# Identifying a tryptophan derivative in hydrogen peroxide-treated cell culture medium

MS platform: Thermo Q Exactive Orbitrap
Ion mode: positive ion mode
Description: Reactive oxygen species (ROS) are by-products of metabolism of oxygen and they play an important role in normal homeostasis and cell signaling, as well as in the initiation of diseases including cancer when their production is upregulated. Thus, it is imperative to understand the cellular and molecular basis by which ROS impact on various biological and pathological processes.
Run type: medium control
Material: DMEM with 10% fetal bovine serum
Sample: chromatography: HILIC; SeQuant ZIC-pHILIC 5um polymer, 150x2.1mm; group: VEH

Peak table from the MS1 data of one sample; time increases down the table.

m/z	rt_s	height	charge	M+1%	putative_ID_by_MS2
310.3095	166	1.3e6	1	21
308.2939	166	9.5e5	1	18
350.3044	166	8.4e5	1	27
703.5739	166	7.1e5	-	-
434.3829	166	6.8e5	-	-
98.0717	166	5.0e5	-	-
436.3983	166	4.4e5	-	-
466.1742	166	3.8e5	1	21
284.2940	168	3.9e6	1	16
393.2847	168	1.8e6	1	24
371.2474	168	6.5e5	1	33
306.2782	168	6.1e5	1	21
270.2784	168	5.7e5	-	-
376.2582	168	5.0e5	1	27
348.2887	168	4.9e5	1	29
369.3462	168	4.8e5	1	22
391.3405	168	3.9e5	1	24
328.3202	169	6.0e6	1	18
259.1897	169	1.1e6	1	16
408.3671	169	1.0e6	1	27
279.2311	169	5.2e5	1	19
282.2784	171	2.4e6	1	16
311.1844	171	9.8e5	1	17
273.2238	171	4.1e5	-	-
404.2057	173	2.5e7	1	23	C22H30NO6+
300.2889	173	1.3e7	1	16
149.0231	173	3.0e6	1	5
177.0543	173	2.1e6	1	9
280.2627	173	6.4e5	1	21
272.2001	173	6.0e5	-	-
442.2073	173	5.9e5	1	24
316.1357	173	5.6e5	1	17
256.2627	173	5.2e5	1	17
508.1793	173	4.8e5	1	28
442.3363	173	4.0e5	1	24
432.2369	173	3.9e5	1	35
387.1790	174	1.7e7	1	21
331.2160	174	9.2e6	1	20
223.0960	174	1.6e6	1	9
414.2012	174	1.4e6	1	23
267.1220	174	1.3e6	1	14
105.0702	174	1.3e6	1	7	C8H9+
272.2576	174	1.1e6	1	15
384.2945	174	6.6e5	1	19
430.2020	174	5.6e5	1	25
121.0649	174	5.3e5	-	-
307.2160	174	4.8e5	1	25
243.1824	176	2.2e6	2	24
288.1045	176	1.9e6	1	15
316.2110	178	1.2e6	1	14
256.1688	178	3.8e5	-	-
228.1953	179	1.2e6	1	11
331.2044	179	5.8e5	1	21
326.2528	179	4.4e5	1	16
300.1587	181	1.1e7	1	18
522.3543	181	7.8e5	1	30
309.2262	181	6.3e5	1	16
335.2111	181	4.8e5	1	15
295.1797	181	4.8e5	1	22
496.3386	182	1.5e6	1	27	LPC 16:0, C24H50NO7P [M+H]+
524.3700	182	1.1e6	1	26	LPC 18:0, C26H54NO7P [M+H]+
199.1800	182	5.4e5	-	-
258.1481	182	5.1e5	1	15
328.2320	182	4.9e5	1	11
229.1365	184	2.8e6	1	8
187.1260	184	8.5e5	-	-
202.1222	184	3.8e5	-	-
225.1956	186	8.5e6	1	12	C13H24N2O [M+H]+
251.1847	186	1.7e6	1	10
284.2060	186	1.2e6	1	11
220.0456	186	5.9e5	-	-
267.1796	186	5.0e5	1	12
178.0352	187	4.1e5	-	-
213.1592	189	4.0e7	1	12	C11H21N2O2+
222.1120	189	5.5e5	-	-
171.1488	191	1.5e7	1	9
270.1902	191	5.4e5	1	11
217.1001	191	5.0e5	-	-
251.9803	191	4.2e5	-	-
476.3055	191	3.9e5	1	21
244.1902	192	2.5e6	1	10
226.1796	192	1.5e6	1	12
432.2792	192	5.6e5	1	19
175.0897	193	3.9e5	-	-
343.2945	195	9.2e5	1	17	C19H39N2O3+
324.0825	195	4.5e5	1	16
388.2530	196	9.9e5	1	14
221.0738	197	3.2e6	1	8
193.1431	197	1.5e6	1	6
233.1101	197	5.7e5	1	12
210.1696	197	3.7e5	-	-
344.2269	198	2.1e6	1	13
201.1229	198	1.2e6	1	6
165.0309	200	4.8e5	-	-
157.1333	201	3.6e6	1	4	C8H17N2O+
159.1125	201	2.5e6	1	3
156.1381	201	4.9e5	1	9
239.1482	203	5.6e7	1	11	C10H23O6+
256.1746	203	3.6e7	1	10
300.2008	203	1.2e7	1	12
283.1742	203	4.4e6	1	10
176.0736	203	3.7e6	1	5	C7H14NO2S+
180.0807	203	1.8e6	-	-
372.1542	203	1.1e6	1	18
265.1636	203	7.2e5	-	-
194.1172	203	6.4e5	-	-
215.1385	203	5.0e5	-	-
274.2730	204	3.7e5	1	17
73.0766	209	7.0e5	-	-
98.0717	209	6.6e5	-	-
101.0713	209	4.1e5	-	-
192.1592	211	1.0e6	-	-
195.0724	211	5.6e5	1	12
174.1122	211	5.2e5	1	7
133.0858	213	1.2e6	-	-
177.1118	213	8.0e5	-	-
213.0978	213	7.1e5	-	-
195.1221	214	5.7e7	1	9
212.1485	214	8.4e6	1	7
117.1023	214	1.3e6	1	3
258.1480	214	8.4e5	1	16
195.0735	218	5.0e5	-	-
145.0969	220	2.0e6	1	4	C6H13N2O2+
143.1177	220	1.9e6	1	5
114.0915	220	1.8e6	1	4
162.0580	220	1.2e6	1	5	C6H12NO2S+
88.0762	220	5.9e5	1	4
100.0761	220	4.8e5	-	-
195.1711	222	4.6e5	1	9
160.0754	226	9.0e5	1	6
166.0651	226	6.6e5	-	-
181.0256	228	1.3e6	1	3	C5H10O5P+
198.0520	228	6.8e5	1	4
89.0602	240	9.4e5	1	3
151.0961	241	1.3e7	1	6
168.1226	241	6.1e6	1	5	C6H18NO4+
130.0862	243	7.4e5	-	-
298.0959	256	2.1e6	1	11
144.9819	257	1.2e7	1	4
233.9142	257	2.2e6	1	4
174.0545	261	5.6e5	1	8
88.0762	264	2.1e6	1	4
159.1124	264	9.1e5	-	-
131.0813	265	6.7e6	1	4
89.0714	266	2.8e6	1	2
79.0217	269	1.6e7	-	-
146.0597	270	4.8e5	1	8
123.0302	273	1.1e6	1	7
81.0175	273	8.7e5	-	-
123.0551	275	9.3e7	1	7
124.0523	276	5.7e5	1	6
123.0803	278	1.1e6	1	12
123.0303	280	1.1e6	1	6
92.0374	280	5.2e5	-	-
167.0923	285	1.2e7	1	7
158.1536	285	7.0e5	-	-
98.0717	288	8.9e5	-	-
112.0872	288	4.7e5	-	-
148.0423	294	7.8e5	-	-
152.0495	294	5.6e5	-	-
170.1171	294	3.7e5	1	5
69.0454	295	3.8e5	-	-
126.0662	298	9.8e5	1	3
176.0372	298	3.6e5	-	-
148.0965	302	8.8e5	1	4
246.1693	302	8.7e5	1	11
130.0862	302	7.6e5	1	4
128.9535	302	4.3e5	-	-
202.1796	313	1.7e6	1	9
139.0500	313	6.2e5	1	4
121.0398	313	4.3e5	-	-
134.0811	316	8.3e5	-	-
213.0979	333	5.4e5	-	-
232.1538	340	1.7e6	1	10	C11H22NO4+
268.1031	351	6.0e6	1	10
91.0258	359	4.0e5	-	-
134.0268	361	2.3e6	1	3
138.0339	361	1.6e6	1	1
88.0221	361	5.2e5	1	2
261.2239	364	8.9e5	1	12
220.1173	365	1.3e7	1	9
305.1235	365	5.3e6	1	14
98.0717	368	6.7e5	-	-
242.0992	370	3.2e6	1	7
132.0655	370	4.0e5	-	-
150.1122	372	2.3e6	1	5
171.1488	372	1.1e6	-	-
136.0615	376	5.7e6	1	6
138.1275	376	4.1e5	-	-
213.0978	386	5.8e5	-	-
114.0664	395	1.8e6	-	-
212.0944	405	2.1e7	-	-
294.1536	405	4.4e5	1	13
210.0495	406	5.1e5	1	14
168.0925	406	3.8e5	-	-
144.0806	406	3.7e5	1	8
166.1244	407	1.3e6	1	11
118.0653	407	1.1e6	1	5
176.1551	407	4.4e5	-	-
73.0766	407	4.0e5	-	-
120.0808	408	4.6e7	1	9
103.0545	408	3.9e6	1	6
107.0494	408	4.5e5	1	7
166.0858	410	1.2e8	1	10
176.1130	410	4.8e7	1	0
129.1045	410	1.3e7	-	-
175.1098	410	3.5e6	-	-
111.0813	410	1.0e6	-	-
131.0490	410	5.6e5	1	7
149.0595	410	5.5e5	-	-
188.0676	410	4.2e5	1	9
207.1121	410	3.9e5	1	11
128.1013	411	6.5e5	-	-
120.0571	411	5.9e5	1	8
171.1124	414	1.3e6	-	-	C8H15N2O2+
362.0847	414	3.6e5	-	-
119.0719	419	1.2e6	-	-
115.0608	425	5.5e5	-	-
98.0717	429	5.2e5	-	-
124.0870	429	3.7e5	-	-
139.0977	433	2.0e6	1	4
132.0733	433	5.2e5	-	-
213.0977	436	1.3e6	1	1
132.0748	436	8.4e5	-	-
214.0901	437	7.1e5	-	-
132.0739	441	1.5e6	1	7
132.1284	441	8.2e5	-	-
224.1136	441	7.9e5	1	4
134.1059	441	4.7e5	-	-
86.0823	441	3.6e5	1	5
139.1187	442	2.9e7	-	-
209.0915	442	2.5e6	1	7
138.1156	444	1.0e6	-	-
132.1294	445	1.4e6	-	-
132.0742	445	8.8e5	1	7
173.1280	445	3.8e5	1	10
126.0775	448	6.4e5	1	3
132.0753	448	4.3e5	1	15
204.1225	452	4.2e6	1	7
130.0500	452	6.8e5	1	8
132.0735	452	4.3e5	-	-
135.0664	453	7.5e6	-	-
291.0690	453	1.8e6	1	10
88.0583	453	1.7e6	-	-
165.0858	453	4.1e5	-	-
167.0924	454	1.7e7	1	0
120.0841	454	6.2e5	-	-
168.0895	454	5.9e5	-	-
307.0429	454	4.0e5	-	-
166.0892	455	4.4e5	-	-
137.0455	457	4.5e6	-	-
269.0871	457	1.8e6	1	10
132.0740	459	1.2e6	-	-
86.0822	459	4.5e5	-	-
194.1031	460	5.2e5	-	-
132.1296	463	1.5e6	1	7
86.1116	463	4.9e5	-	-
132.1017	467	1.2e8	1	7
86.0969	467	3.8e7	1	6
139.1187	467	3.0e7	1	0
92.1106	467	1.2e7	1	0
69.0705	467	6.6e5	-	-
118.0863	468	7.8e6	1	3
138.1156	468	9.3e5	-	-
133.0989	469	4.1e5	1	9
132.1290	470	1.4e6	-	-
83.0609	472	9.5e5	-	-
139.0500	478	2.5e6	1	4
148.0602	478	8.5e5	1	5
150.0581	479	4.4e7	1	5	Methionine, C5H11NO2S [M+H]+
133.0316	479	8.6e6	1	4
155.0749	479	5.9e5	-	-
156.0359	479	5.1e5	-	-
102.0553	479	4.3e5	-	-
156.0717	481	4.6e7	1	0
138.0483	481	8.2e6	-	-
104.0532	481	2.3e6	1	3
109.0636	481	2.2e6	-	-
155.0686	481	2.0e6	-	-
83.0609	481	1.0e6	-	-
107.0657	481	4.0e5	1	6
227.0784	484	5.3e5	1	10
150.0919	484	4.2e5	1	6
205.0966	485	7.5e6	1	9	Tryptophan, C11H12N2O2 [M+H]+
188.0702	485	4.2e6	1	8
88.0762	486	1.2e7	1	4
213.0979	504	7.1e5	-	-
128.9535	509	4.3e5	-	-
217.0678	512	5.8e5	1	6
104.0709	513	1.8e6	-	-
129.1022	517	1.2e6	1	4
127.0502	517	6.6e5	-	-
118.0627	527	8.7e5	-	-
123.0967	529	5.9e5	-	-
118.0862	531	8.7e7	1	6
124.0999	531	2.1e7	1	0
72.0813	531	2.0e7	1	0
77.0918	531	4.0e6	-	-
166.0719	531	9.1e5	1	5
73.0847	531	9.0e5	-	-
118.0637	535	5.3e5	-	-
113.0348	536	5.1e5	-	-
121.0627	537	7.5e5	-	-
122.0594	537	4.0e5	-	-
121.0637	538	9.3e5	-	-
118.1100	538	3.9e5	-	-
116.0938	540	6.4e5	-	-
116.0485	540	4.9e5	-	-
119.0575	540	4.4e5	1	16
121.1113	543	1.8e6	-	-
123.0914	543	5.6e5	-	-
121.0872	546	1.8e8	-	-
122.0842	546	9.8e7	-	-
116.0707	546	6.4e7	-	-
119.0808	546	5.6e7	1	16
117.0741	546	1.9e7	-	-
118.0775	546	1.5e7	-	-
75.0761	546	3.9e6	-	-
70.0657	546	2.5e6	-	-
71.0691	546	9.0e5	-	-
74.0791	547	7.7e6	-	-
72.0724	547	2.5e6	1	10
123.0915	547	5.5e5	-	-
122.1093	549	9.0e5	-	-
121.1121	551	1.3e6	-	-
116.0486	551	6.2e5	-	-
119.0577	551	5.5e5	-	-
244.0935	551	4.3e5	1	10
119.0493	560	1.6e6	1	5
204.0626	560	7.1e5	1	9
226.0443	560	5.5e5	1	11
182.0808	561	6.0e7	1	10	C9H12NO3+
192.1079	561	2.3e7	1	0
198.0884	561	2.1e7	1	6
165.0542	561	9.1e6	1	7
136.0754	561	8.6e6	1	6	C8H10NO+
123.0440	561	3.1e6	1	5
174.0845	561	2.7e6	-	-
145.0993	561	2.6e6	-	-
191.1047	561	1.3e6	-	-
147.0438	561	1.3e6	1	6
100.1125	561	1.2e6	1	4
91.0547	561	1.0e6	1	5
276.0653	561	7.6e5	1	6
130.0675	561	6.9e5	-	-
95.0496	561	5.6e5	1	6
214.0901	563	8.9e5	1	5
182.0353	563	4.1e5	1	14
213.0978	564	1.2e6	-	-
182.1262	566	3.7e5	1	15
234.0764	567	1.7e6	1	6
178.1086	568	8.5e5	-	-
162.1121	572	7.1e6	1	6	C7H16NO3+
104.0709	572	1.5e6	-	-
146.1173	573	2.8e6	1	5	C7H16NO2+
247.0571	580	1.4e6	1	4
123.0404	580	6.2e5	-	-
385.1276	582	2.3e6	1	12
166.0138	586	5.6e5	1	6
166.0528	588	6.1e7	1	6	Methionine sulfoxide, C5H11NO3S [M+H]+
188.0348	588	9.8e6	1	4
149.0265	588	3.8e6	1	3	C5H9O3S+
204.0087	588	7.4e5	1	4
102.0553	588	5.9e5	1	3
74.0243	588	4.9e5	-	-
210.0167	588	4.7e5	1	4
353.0800	588	3.7e5	1	12
172.0667	590	1.5e6	-	-
143.0450	592	7.2e5	1	3
139.0177	598	6.3e5	-	-
147.0221	604	8.0e5	1	2
205.0680	604	7.0e5	1	5
252.1072	604	3.9e5	1	9
282.1176	607	1.0e6	1	8
168.0765	607	8.0e5	1	4
213.0978	608	9.2e5	-	-
199.1802	609	5.0e5	1	9
310.1124	612	4.2e5	1	11
185.1645	623	2.6e6	1	8	C10H21N2O+
338.0493	627	1.1e6	-	-
340.0464	627	8.0e5	-	-
181.0373	627	4.6e5	-	-
552.0590	627	4.4e5	-	-
713.0655	628	4.7e6	1	9
711.0685	628	3.8e6	1	9
717.0595	628	2.0e6	1	7
709.0715	628	1.8e6	1	11
177.0432	628	1.7e6	-	-
179.0402	628	1.6e6	-	-
258.1818	628	5.1e5	-	-
553.0574	628	4.4e5	-	-
336.0523	628	4.4e5	-	-
707.0742	628	4.1e5	-	-
446.0526	628	4.0e5	-	-
554.0559	628	3.8e5	1	54
122.0812	630	7.8e6	1	3
258.0320	631	3.1e6	-	-
348.0692	631	1.5e6	1	13
440.0599	631	8.1e5	1	12
314.1451	631	4.9e5	-	-
